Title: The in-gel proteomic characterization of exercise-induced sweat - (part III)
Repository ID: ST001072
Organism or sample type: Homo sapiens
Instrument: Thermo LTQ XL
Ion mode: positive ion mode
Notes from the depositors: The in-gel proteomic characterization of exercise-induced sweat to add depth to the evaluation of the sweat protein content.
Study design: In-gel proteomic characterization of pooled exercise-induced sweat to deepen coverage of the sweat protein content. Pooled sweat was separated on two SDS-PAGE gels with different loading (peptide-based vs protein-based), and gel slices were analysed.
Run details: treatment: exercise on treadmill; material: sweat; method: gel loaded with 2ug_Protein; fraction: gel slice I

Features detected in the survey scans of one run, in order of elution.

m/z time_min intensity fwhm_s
551.858 9.06 1.6e3 200
501.990 9.06 1.5e3 170
750.897 9.06 1.5e3 115
718.908 9.06 1.3e3 46
699.952 9.06 1.3e3 77
761.851 9.06 1.3e3 77
668.177 9.06 1.1e3 54
428.994 9.19 1.8e4 169
468.987 9.19 5.1e3 191
574.924 9.19 2.0e3 138
376.885 9.19 1.4e3 77
486.895 9.19 1.2e3 46
584.851 9.32 3.8e3 215
713.791 9.32 1.9e3 77
460.870 9.32 1.5e3 70
507.893 9.32 1.5e3 108
526.956 9.32 1.2e3 77
461.897 9.32 1.2e3 93
434.905 9.45 6.2e3 245
427.018 9.45 2.1e3 138
678.840 9.45 1.9e3 108
374.079 9.45 1.9e3 108
473.886 9.45 1.3e3 46
402.972 9.58 2.3e3 223
655.928 9.58 1.5e3 123
488.873 9.58 1.4e3 131
416.900 9.70 4.1e3 276
673.883 9.70 4.0e3 230
710.916 9.70 2.8e3 107
484.964 9.70 2.7e3 223
455.875 9.70 2.2e3 208
444.989 9.70 1.5e3 108
537.878 9.70 1.4e3 46
481.917 9.70 1.4e3 154
559.892 9.70 1.4e3 92
672.943 9.70 1.1e3 61
804.901 9.83 5.2e3 238
407.012 9.83 4.2e3 138
429.951 9.83 3.3e3 230
585.852 9.83 2.5e3 147
